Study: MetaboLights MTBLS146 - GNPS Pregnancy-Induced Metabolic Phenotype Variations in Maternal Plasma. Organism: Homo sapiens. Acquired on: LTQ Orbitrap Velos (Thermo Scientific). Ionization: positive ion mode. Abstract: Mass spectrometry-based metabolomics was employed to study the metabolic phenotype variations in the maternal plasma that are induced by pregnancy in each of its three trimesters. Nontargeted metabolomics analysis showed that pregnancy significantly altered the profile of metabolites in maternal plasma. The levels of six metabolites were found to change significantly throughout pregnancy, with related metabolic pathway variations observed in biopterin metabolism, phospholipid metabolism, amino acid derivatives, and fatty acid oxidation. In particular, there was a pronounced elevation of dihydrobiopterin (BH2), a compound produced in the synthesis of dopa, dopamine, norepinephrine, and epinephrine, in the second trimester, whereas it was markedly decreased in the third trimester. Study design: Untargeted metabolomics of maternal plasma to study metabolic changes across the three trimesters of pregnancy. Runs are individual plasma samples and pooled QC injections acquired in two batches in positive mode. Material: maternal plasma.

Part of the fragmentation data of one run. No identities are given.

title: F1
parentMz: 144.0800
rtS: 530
ms2:
  - [99.981, 8]
  - [101.063, 16]
  - [102.080, 7]
  - [112.136, 81]
  - [113.128, 3]
  - [115.021, 6]
  - [116.116, 9]
  - [117.154, 100]
  - [118.141, 9]
  - [126.092, 35]
  - [127.023, 80]

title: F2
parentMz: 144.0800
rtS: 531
ms2:
  - [57.063, 4]
  - [84.108, 26]
  - [99.104, 20]
  - [101.038, 15]
  - [103.074, 4]
  - [117.159, 76]
  - [126.091, 34]
  - [127.078, 100]
  - [128.982, 11]

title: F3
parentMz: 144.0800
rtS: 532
ms2:
  - [88.063, 5]
  - [101.011, 5]
  - [102.038, 4]
  - [112.116, 59]
  - [115.111, 4]
  - [116.156, 27]
  - [117.124, 100]
  - [118.153, 6]
  - [126.133, 18]
  - [127.150, 75]

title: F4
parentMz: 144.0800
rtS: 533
ms2:
  - [98.113, 24]
  - [102.880, 3]
  - [104.138, 7]
  - [112.126, 18]
  - [113.022, 5]
  - [117.143, 54]
  - [118.118, 12]
  - [127.156, 100]

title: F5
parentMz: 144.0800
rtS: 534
ms2:
  - [84.082, 15]
  - [84.975, 8]
  - [86.117, 3]
  - [88.089, 9]
  - [98.094, 24]
  - [99.104, 47]
  - [100.110, 8]
  - [100.961, 6]
  - [103.081, 11]
  - [112.084, 29]
  - [116.095, 13]
  - [117.157, 61]
  - [118.086, 6]
  - [126.102, 21]
  - [127.025, 100]
  - [127.833, 7]

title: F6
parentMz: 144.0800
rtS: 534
ms2:
  - [84.061, 16]
  - [98.099, 12]
  - [99.068, 33]
  - [100.018, 9]
  - [101.039, 11]
  - [111.095, 7]
  - [115.099, 5]
  - [117.158, 43]
  - [126.061, 29]
  - [127.107, 100]

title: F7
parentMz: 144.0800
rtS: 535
ms2:
  - [84.106, 11]
  - [85.067, 6]
  - [98.091, 22]
  - [99.124, 39]
  - [101.046, 9]
  - [102.129, 3]
  - [111.030, 7]
  - [112.095, 36]
  - [116.133, 5]
  - [127.045, 100]

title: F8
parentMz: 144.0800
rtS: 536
ms2:
  - [98.090, 20]
  - [101.040, 7]
  - [102.140, 6]
  - [112.127, 32]
  - [117.135, 10]
  - [126.151, 13]
  - [127.056, 100]

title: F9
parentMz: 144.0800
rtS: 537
ms2:
  - [84.099, 15]
  - [98.122, 13]
  - [99.037, 34]
  - [101.054, 9]
  - [102.032, 3]
  - [111.133, 4]
  - [112.113, 22]
  - [116.118, 7]
  - [126.138, 12]
  - [127.068, 100]

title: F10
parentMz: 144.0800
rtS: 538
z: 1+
ms2:
  - [84.094, 24]
  - [98.133, 26]
  - [99.099, 36]
  - [101.033, 19]
  - [102.126, 5]
  - [111.144, 8]
  - [112.101, 50]
  - [115.080, 4]
  - [121.987, 5]
  - [126.080, 18]
  - [127.095, 100]

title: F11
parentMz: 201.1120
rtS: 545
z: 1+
ms2:
  - [111.073, 28]
  - [129.044, 86]
  - [147.069, 7]
  - [155.005, 3]
  - [157.081, 4]
  - [169.034, 8]
  - [173.207, 4]
  - [183.072, 100]
  - [186.100, 5]

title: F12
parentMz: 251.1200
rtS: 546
ms2:
  - [166.117, 3]
  - [191.015, 6]
  - [194.241, 3]
  - [204.983, 13]
  - [206.145, 4]
  - [207.171, 4]
  - [209.007, 4]
  - [218.977, 22]
  - [222.976, 100]
  - [233.139, 18]
  - [237.009, 3]
